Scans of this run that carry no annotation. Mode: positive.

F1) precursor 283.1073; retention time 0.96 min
peak 167.051 I=3119 / peak 168.057 I=575 / peak 195.045 I=1258 / peak 195.080 I=748 / peak 207.083 I=593 / peak 211.079 I=7718 / peak 212.081 I=1386 / peak 222.073 I=764 / peak 235.079 I=1197 / peak 236.085 I=770 / peak 239.073 I=10000 / peak 240.075 I=1752 / peak 247.078 I=978 / peak 265.088 I=1129

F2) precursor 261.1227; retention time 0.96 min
peak 70.058 I=10000 / peak 71.060 I=524 / peak 107.040 I=1233 / peak 115.078 I=799 / peak 136.066 I=4988 / peak 137.068 I=984 / peak 147.035 I=572 / peak 155.072 I=1159 / peak 164.065 I=427 / peak 227.075 I=708 / peak 233.119 I=1872 / peak 234.130 I=375 / peak 244.086 I=376 / peak 244.109 I=473

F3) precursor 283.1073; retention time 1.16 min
peak 140.048 I=1123 / peak 167.058 I=10000 / peak 168.063 I=1019 / peak 169.072 I=1256 / peak 193.072 I=1532 / peak 195.088 I=332 / peak 206.082 I=1091 / peak 207.088 I=400 / peak 208.095 I=514 / peak 211.083 I=1569 / peak 212.089 I=316 / peak 219.089 I=413 / peak 223.083 I=384 / peak 235.083 I=450

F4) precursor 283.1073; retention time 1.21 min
peak 94.015 I=672 / peak 105.021 I=906 / peak 137.052 I=624 / peak 155.055 I=518 / peak 167.045 I=1722 / peak 169.064 I=724 / peak 211.076 I=480 / peak 219.082 I=632 / peak 235.071 I=720 / peak 239.070 I=1293 / peak 247.077 I=1335 / peak 265.088 I=904 / peak 267.101 I=10000 / peak 268.103 I=831

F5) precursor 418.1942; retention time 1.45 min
peak 145.029 I=3134 / peak 207.099 I=2215 / peak 248.102 I=4940 / peak 254.101 I=1859 / peak 259.087 I=2504 / peak 287.136 I=2271 / peak 288.147 I=4202 / peak 296.108 I=3210 / peak 305.094 I=10000 / peak 306.762 I=2081 / peak 308.186 I=1516 / peak 374.192 I=1443 / peak 401.161 I=4385 / peak 403.112 I=4661

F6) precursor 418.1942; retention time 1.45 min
peak 86.087 I=10000 / peak 135.039 I=4104 / peak 148.021 I=5225 / peak 167.048 I=7969 / peak 188.022 I=6108 / peak 192.067 I=4321 / peak 222.071 I=5254 / peak 230.070 I=3911 / peak 237.148 I=4270 / peak 241.048 I=4109 / peak 241.131 I=3879 / peak 243.068 I=4287 / peak 260.074 I=4395 / peak 305.092 I=7505

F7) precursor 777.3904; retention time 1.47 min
peak 80.046 I=146 / peak 89.964 I=108 / peak 229.158 I=109 / peak 287.113 I=165 / peak 474.266 I=206 / peak 531.232 I=158 / peak 539.163 I=163 / peak 558.228 I=95 / peak 628.303 I=134 / peak 759.373 I=1005 / peak 759.406 I=289 / peak 760.383 I=280 / peak 761.315 I=111 / peak 777.394 I=10000

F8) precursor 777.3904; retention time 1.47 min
peak 70.065 I=2703 / peak 202.095 I=9907 / peak 220.104 I=1992 / peak 229.150 I=3572 / peak 230.151 I=2499 / peak 259.120 I=4998 / peak 277.127 I=2157 / peak 287.112 I=10000 / peak 503.239 I=6465 / peak 504.240 I=2125 / peak 531.232 I=6172 / peak 532.234 I=2379 / peak 759.367 I=2898 / peak 759.387 I=2290

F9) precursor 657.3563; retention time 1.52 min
peak 138.073 I=3183 / peak 183.111 I=1539 / peak 215.102 I=3532 / peak 219.069 I=4423 / peak 244.963 I=1908 / peak 245.075 I=3975 / peak 272.117 I=4644 / peak 287.137 I=1709 / peak 302.129 I=10000 / peak 307.053 I=1686 / peak 429.113 I=1593 / peak 470.195 I=1063 / peak 642.290 I=1519 / peak 654.432 I=1080

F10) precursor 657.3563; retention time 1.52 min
peak 70.036 I=9037 / peak 86.068 I=7205 / peak 229.111 I=7654 / peak 245.071 I=6775 / peak 246.072 I=7783 / peak 267.097 I=9985 / peak 302.139 I=10000 / peak 339.110 I=5333 / peak 363.161 I=6301 / peak 449.192 I=5867 / peak 542.242 I=7170 / peak 622.174 I=7279 / peak 629.334 I=5704 / peak 641.220 I=6415

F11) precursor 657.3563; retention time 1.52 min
peak 70.038 I=10000 / peak 72.052 I=6010 / peak 132.062 I=3834 / peak 183.056 I=4160 / peak 210.043 I=3740 / peak 218.016 I=4154 / peak 267.090 I=7613 / peak 268.071 I=4165 / peak 326.165 I=4544 / peak 442.068 I=4135 / peak 446.179 I=3957 / peak 530.270 I=7078 / peak 558.266 I=3881 / peak 629.340 I=9388

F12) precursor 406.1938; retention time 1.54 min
peak 86.064 I=693 / peak 106.032 I=788 / peak 118.050 I=1043 / peak 124.986 I=727 / peak 196.045 I=702 / peak 214.069 I=1272 / peak 253.120 I=739 / peak 267.038 I=682 / peak 291.036 I=2701 / peak 293.072 I=961 / peak 294.114 I=876 / peak 307.092 I=10000 / peak 308.100 I=1231 / peak 364.120 I=928

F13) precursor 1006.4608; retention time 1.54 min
peak 693.876 I=62 / peak 1006.475 I=10000

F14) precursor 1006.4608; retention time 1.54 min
peak 177.990 I=79 / peak 1006.474 I=10000

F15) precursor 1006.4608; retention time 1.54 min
peak 331.148 I=85 / peak 359.171 I=61 / peak 599.259 I=85 / peak 908.446 I=56 / peak 934.478 I=215 / peak 978.466 I=113 / peak 1006.475 I=10000

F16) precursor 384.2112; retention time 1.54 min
peak 59.019 I=1031 / peak 70.037 I=7705 / peak 117.055 I=1273 / peak 153.981 I=1098 / peak 189.064 I=890 / peak 215.105 I=2930 / peak 267.067 I=1890 / peak 267.099 I=10000 / peak 268.096 I=2178 / peak 325.120 I=843 / peak 338.178 I=2211 / peak 366.175 I=2382 / peak 367.168 I=2018 / peak 367.241 I=1354

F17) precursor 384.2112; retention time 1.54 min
peak 59.023 I=1074 / peak 70.036 I=10000 / peak 71.035 I=784 / peak 86.065 I=651 / peak 109.991 I=667 / peak 120.049 I=1238 / peak 128.074 I=486 / peak 133.050 I=593 / peak 146.023 I=1051 / peak 159.041 I=682 / peak 198.018 I=580 / peak 205.035 I=591 / peak 268.055 I=602 / peak 341.150 I=494

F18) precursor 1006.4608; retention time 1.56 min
peak 480.295 I=59 / peak 1006.470 I=10000

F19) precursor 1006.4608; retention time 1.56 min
peak 254.097 I=56 / peak 343.167 I=65 / peak 481.190 I=50 / peak 481.251 I=63 / peak 623.298 I=56 / peak 886.262 I=59 / peak 978.447 I=81 / peak 1006.469 I=10000

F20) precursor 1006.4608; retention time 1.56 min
peak 64.978 I=79 / peak 155.081 I=102 / peak 441.201 I=70 / peak 477.248 I=69 / peak 478.190 I=62 / peak 480.160 I=113 / peak 480.258 I=99 / peak 537.431 I=65 / peak 622.283 I=151 / peak 661.346 I=108 / peak 934.470 I=211 / peak 936.504 I=64 / peak 1000.888 I=66 / peak 1006.469 I=10000

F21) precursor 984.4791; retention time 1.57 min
peak 155.083 I=184 / peak 217.127 I=107 / peak 399.206 I=55 / peak 449.412 I=73 / peak 519.216 I=81 / peak 558.303 I=54 / peak 577.280 I=93 / peak 578.296 I=106 / peak 620.262 I=165 / peak 812.414 I=68 / peak 956.496 I=174 / peak 966.459 I=117 / peak 967.855 I=55 / peak 984.487 I=10000

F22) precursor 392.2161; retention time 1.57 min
peak 61.010 I=840 / peak 70.068 I=807 / peak 86.095 I=1030 / peak 139.119 I=842 / peak 148.032 I=798 / peak 148.059 I=686 / peak 205.131 I=1532 / peak 233.126 I=10000 / peak 234.125 I=1008 / peak 261.120 I=1361 / peak 281.143 I=888 / peak 283.090 I=703 / peak 285.103 I=1023 / peak 392.213 I=764

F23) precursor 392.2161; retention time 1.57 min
peak 68.049 I=3965 / peak 70.063 I=4312 / peak 81.031 I=5869 / peak 98.094 I=4551 / peak 108.041 I=3062 / peak 120.044 I=7002 / peak 135.059 I=3682 / peak 148.037 I=5811 / peak 149.038 I=3274 / peak 149.068 I=3909 / peak 165.063 I=10000 / peak 178.116 I=3091 / peak 194.095 I=3684 / peak 205.136 I=3357

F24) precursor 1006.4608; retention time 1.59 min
peak 477.230 I=147 / peak 477.275 I=191 / peak 478.213 I=307 / peak 479.190 I=219 / peak 481.211 I=186 / peak 482.324 I=330 / peak 526.207 I=179 / peak 551.249 I=708 / peak 552.241 I=396 / peak 564.184 I=155 / peak 582.208 I=256 / peak 766.385 I=185 / peak 850.275 I=139 / peak 1006.467 I=10000

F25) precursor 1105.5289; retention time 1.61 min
peak 638.320 I=74 / peak 1105.537 I=10000

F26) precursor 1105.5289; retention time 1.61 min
peak 510.671 I=79 / peak 533.310 I=69 / peak 620.296 I=71 / peak 718.383 I=52 / peak 873.696 I=57 / peak 1105.535 I=10000

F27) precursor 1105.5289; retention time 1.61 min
peak 219.129 I=60 / peak 502.256 I=58 / peak 537.213 I=58 / peak 592.304 I=57 / peak 771.411 I=52 / peak 1033.542 I=219 / peak 1035.488 I=70 / peak 1080.515 I=52 / peak 1105.536 I=10000

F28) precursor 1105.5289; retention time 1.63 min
peak 958.860 I=72 / peak 1105.536 I=10000

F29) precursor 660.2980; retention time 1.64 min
peak 128.077 I=368 / peak 140.066 I=451 / peak 207.059 I=341 / peak 213.070 I=458 / peak 229.150 I=525 / peak 286.136 I=387 / peak 309.133 I=388 / peak 310.152 I=404 / peak 319.194 I=353 / peak 329.126 I=458 / peak 337.129 I=589 / peak 382.149 I=374 / peak 450.212 I=318 / peak 660.301 I=10000

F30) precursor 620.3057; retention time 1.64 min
peak 229.151 I=1967 / peak 239.116 I=915 / peak 267.131 I=346 / peak 336.168 I=605 / peak 364.176 I=405 / peak 366.186 I=389 / peak 392.156 I=1005 / peak 393.156 I=1183 / peak 395.168 I=588 / peak 462.227 I=272 / peak 489.268 I=293 / peak 587.264 I=293 / peak 602.300 I=311 / peak 620.306 I=10000

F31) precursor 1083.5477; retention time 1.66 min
peak 70.062 I=147 / peak 139.084 I=62 / peak 457.208 I=92 / peak 577.315 I=63 / peak 609.332 I=79 / peak 742.363 I=61 / peak 778.439 I=55 / peak 942.126 I=60 / peak 1079.837 I=57 / peak 1083.559 I=10000

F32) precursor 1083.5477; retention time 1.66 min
peak 115.090 I=127 / peak 155.079 I=75 / peak 312.157 I=121 / peak 337.223 I=66 / peak 365.212 I=115 / peak 462.221 I=67 / peak 563.266 I=105 / peak 577.283 I=96 / peak 577.304 I=106 / peak 610.351 I=74 / peak 676.377 I=88 / peak 839.436 I=112 / peak 1065.535 I=85 / peak 1083.557 I=10000

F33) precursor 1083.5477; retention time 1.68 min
peak 50.013 I=72 / peak 120.074 I=144 / peak 136.070 I=65 / peak 252.129 I=137 / peak 312.160 I=191 / peak 420.272 I=84 / peak 440.182 I=64 / peak 560.301 I=83 / peak 562.239 I=87 / peak 563.274 I=86 / peak 577.293 I=115 / peak 578.285 I=84 / peak 914.345 I=67 / peak 1083.554 I=10000

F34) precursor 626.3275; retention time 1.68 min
peak 70.063 I=426 / peak 116.072 I=450 / peak 211.147 I=796 / peak 273.134 I=320 / peak 301.128 I=1140 / peak 326.208 I=5332 / peak 327.209 I=1615 / peak 398.181 I=2542 / peak 400.181 I=404 / peak 483.268 I=538 / peak 511.271 I=6089 / peak 512.270 I=1675 / peak 513.274 I=334 / peak 626.332 I=10000

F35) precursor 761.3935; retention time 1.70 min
peak 70.064 I=96 / peak 204.111 I=272 / peak 217.130 I=154 / peak 261.130 I=105 / peak 262.113 I=69 / peak 390.143 I=137 / peak 505.252 I=212 / peak 533.242 I=114 / peak 543.242 I=129 / peak 744.380 I=71 / peak 759.325 I=50 / peak 761.396 I=10000

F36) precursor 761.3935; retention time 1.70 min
peak 204.109 I=468 / peak 229.148 I=155 / peak 261.130 I=253 / peak 289.120 I=166 / peak 430.134 I=148 / peak 473.273 I=246 / peak 505.248 I=192 / peak 533.246 I=235 / peak 533.271 I=190 / peak 534.267 I=216 / peak 560.197 I=230 / peak 630.290 I=170 / peak 632.288 I=192 / peak 761.397 I=10000

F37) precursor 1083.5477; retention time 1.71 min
peak 213.085 I=210 / peak 252.124 I=182 / peak 284.167 I=332 / peak 365.215 I=453 / peak 484.317 I=383 / peak 581.837 I=134 / peak 646.285 I=140 / peak 685.370 I=270 / peak 805.409 I=172 / peak 927.375 I=264 / peak 1055.526 I=245 / peak 1065.524 I=714 / peak 1079.267 I=205 / peak 1083.548 I=10000

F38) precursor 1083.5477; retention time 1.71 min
peak 229.150 I=555 / peak 244.096 I=895 / peak 383.223 I=396 / peak 475.226 I=417 / peak 504.267 I=343 / peak 512.185 I=620 / peak 531.284 I=447 / peak 582.352 I=495 / peak 597.231 I=612 / peak 749.213 I=317 / peak 1055.565 I=422 / peak 1056.576 I=376 / peak 1065.509 I=511 / peak 1083.546 I=10000

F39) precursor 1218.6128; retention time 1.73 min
peak 218.924 I=54 / peak 1218.620 I=10000

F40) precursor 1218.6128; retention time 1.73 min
peak 1218.621 I=10000

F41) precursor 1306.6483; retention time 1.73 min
peak 442.112 I=73 / peak 473.432 I=443 / peak 1170.363 I=61 / peak 1279.334 I=59 / peak 1300.022 I=139 / peak 1300.208 I=67 / peak 1306.649 I=10000

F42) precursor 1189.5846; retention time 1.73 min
peak 536.236 I=283 / peak 642.335 I=115 / peak 686.320 I=75 / peak 977.771 I=51 / peak 1075.510 I=126 / peak 1183.840 I=137 / peak 1189.587 I=10000

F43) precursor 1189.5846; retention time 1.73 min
peak 353.187 I=314 / peak 546.284 I=393 / peak 582.339 I=265 / peak 642.327 I=222 / peak 645.262 I=184 / peak 687.362 I=220 / peak 700.305 I=315 / peak 706.402 I=293 / peak 762.773 I=359 / peak 780.319 I=505 / peak 797.621 I=212 / peak 1029.431 I=340 / peak 1076.498 I=283 / peak 1189.589 I=10000

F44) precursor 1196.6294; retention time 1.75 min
peak 337.218 I=351 / peak 465.303 I=209 / peak 483.255 I=163 / peak 590.412 I=630 / peak 676.366 I=140 / peak 725.368 I=345 / peak 776.404 I=233 / peak 889.994 I=157 / peak 1178.595 I=235 / peak 1181.594 I=137 / peak 1190.096 I=197 / peak 1190.346 I=259 / peak 1191.599 I=146 / peak 1196.635 I=10000

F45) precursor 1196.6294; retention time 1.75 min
peak 217.127 I=718 / peak 268.163 I=358 / peak 383.234 I=634 / peak 399.195 I=492 / peak 402.216 I=333 / peak 519.414 I=392 / peak 588.304 I=544 / peak 627.345 I=504 / peak 666.281 I=374 / peak 790.409 I=337 / peak 795.286 I=381 / peak 939.410 I=390 / peak 1179.615 I=546 / peak 1196.632 I=10000

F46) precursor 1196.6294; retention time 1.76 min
peak 245.135 I=1437 / peak 262.122 I=1081 / peak 365.225 I=1421 / peak 383.224 I=2158 / peak 479.263 I=1265 / peak 577.293 I=1356 / peak 609.331 I=1339 / peak 610.324 I=1414 / peak 627.359 I=1456 / peak 906.481 I=1364 / peak 952.533 I=1451 / peak 1168.641 I=1333 / peak 1169.615 I=1146 / peak 1196.626 I=10000

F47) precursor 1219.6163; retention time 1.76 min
peak 449.185 I=268 / peak 673.311 I=266 / peak 795.832 I=200 / peak 861.443 I=249 / peak 900.404 I=941 / peak 1022.664 I=295 / peak 1204.681 I=195 / peak 1215.928 I=127 / peak 1219.612 I=10000

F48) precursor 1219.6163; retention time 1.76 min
peak 556.286 I=589 / peak 620.339 I=280 / peak 633.350 I=282 / peak 698.226 I=132 / peak 723.359 I=277 / peak 807.394 I=275 / peak 819.338 I=225 / peak 979.701 I=75 / peak 1105.553 I=261 / peak 1212.952 I=258 / peak 1219.612 I=10000

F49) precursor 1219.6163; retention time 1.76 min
peak 170.879 I=491 / peak 559.229 I=627 / peak 641.276 I=481 / peak 655.275 I=301 / peak 661.287 I=728 / peak 673.320 I=748 / peak 678.371 I=1310 / peak 735.161 I=307 / peak 803.723 I=289 / peak 808.386 I=571 / peak 1093.525 I=349 / peak 1107.520 I=309 / peak 1201.588 I=819 / peak 1219.614 I=10000

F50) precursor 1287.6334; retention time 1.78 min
peak 261.822 I=222 / peak 656.187 I=141 / peak 686.315 I=61 / peak 760.440 I=99 / peak 1066.538 I=213 / peak 1259.599 I=54 / peak 1287.643 I=10000

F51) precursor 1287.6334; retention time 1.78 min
peak 336.099 I=147 / peak 354.090 I=63 / peak 457.319 I=129 / peak 642.286 I=74 / peak 674.298 I=59 / peak 745.404 I=171 / peak 872.406 I=94 / peak 1160.579 I=51 / peak 1257.635 I=76 / peak 1259.637 I=77 / peak 1260.630 I=64 / peak 1287.645 I=10000

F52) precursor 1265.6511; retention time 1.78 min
peak 395.188 I=174 / peak 560.076 I=123 / peak 639.327 I=128 / peak 768.753 I=56 / peak 1103.599 I=99 / peak 1117.553 I=79 / peak 1238.629 I=104 / peak 1258.092 I=72 / peak 1258.642 I=62 / peak 1265.660 I=10000

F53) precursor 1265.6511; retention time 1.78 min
peak 179.819 I=235 / peak 261.117 I=165 / peak 263.133 I=214 / peak 365.204 I=228 / peak 365.219 I=300 / peak 476.274 I=188 / peak 609.325 I=159 / peak 657.319 I=193 / peak 662.348 I=297 / peak 772.391 I=126 / peak 883.424 I=231 / peak 1248.726 I=128 / peak 1248.837 I=213 / peak 1265.656 I=10000

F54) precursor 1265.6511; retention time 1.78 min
peak 245.124 I=524 / peak 251.151 I=494 / peak 263.132 I=523 / peak 337.217 I=847 / peak 365.215 I=519 / peak 366.219 I=445 / peak 609.327 I=1154 / peak 711.366 I=424 / peak 902.473 I=449 / peak 994.536 I=513 / peak 994.574 I=467 / peak 1021.532 I=602 / peak 1238.673 I=443 / peak 1265.653 I=10000

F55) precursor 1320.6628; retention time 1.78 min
peak 595.288 I=177 / peak 640.211 I=105 / peak 703.299 I=372 / peak 1027.457 I=513 / peak 1179.621 I=209 / peak 1292.678 I=67 / peak 1302.919 I=482 / peak 1313.372 I=439 / peak 1314.992 I=267 / peak 1315.441 I=154 / peak 1320.676 I=10000

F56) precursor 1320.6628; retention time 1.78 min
peak 355.112 I=155 / peak 627.342 I=373 / peak 672.289 I=441 / peak 673.293 I=348 / peak 706.274 I=271 / peak 928.388 I=508 / peak 1088.511 I=212 / peak 1300.547 I=220 / peak 1312.436 I=353 / peak 1313.491 I=149 / peak 1313.777 I=199 / peak 1320.663 I=10000

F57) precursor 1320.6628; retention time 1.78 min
peak 203.084 I=675 / peak 319.121 I=392 / peak 557.240 I=211 / peak 587.322 I=254 / peak 603.318 I=97 / peak 609.355 I=142 / peak 613.296 I=365 / peak 622.847 I=823 / peak 643.242 I=332 / peak 950.473 I=257 / peak 1189.564 I=181 / peak 1265.571 I=179 / peak 1290.547 I=203 / peak 1320.664 I=10000

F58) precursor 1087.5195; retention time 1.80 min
peak 523.244 I=106 / peak 898.412 I=87 / peak 1059.516 I=51 / peak 1087.527 I=10000

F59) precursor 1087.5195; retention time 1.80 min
peak 596.283 I=64 / peak 1059.546 I=54 / peak 1087.527 I=10000

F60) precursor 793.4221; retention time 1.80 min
peak 229.153 I=222 / peak 327.141 I=222 / peak 328.143 I=141 / peak 355.134 I=626 / peak 356.152 I=162 / peak 439.289 I=735 / peak 450.216 I=131 / peak 452.191 I=142 / peak 565.273 I=997 / peak 566.277 I=193 / peak 662.333 I=146 / peak 775.408 I=591 / peak 776.406 I=238 / peak 793.427 I=10000

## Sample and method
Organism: Antarctic bacteria
Instrument: Agilent QTOF
Study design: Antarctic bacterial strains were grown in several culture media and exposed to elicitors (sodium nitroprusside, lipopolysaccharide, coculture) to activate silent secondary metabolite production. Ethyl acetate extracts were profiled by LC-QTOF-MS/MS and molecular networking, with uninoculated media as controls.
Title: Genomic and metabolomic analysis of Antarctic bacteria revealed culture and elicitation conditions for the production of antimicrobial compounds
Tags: Metabolome, Antarctic, Bacteria
Repository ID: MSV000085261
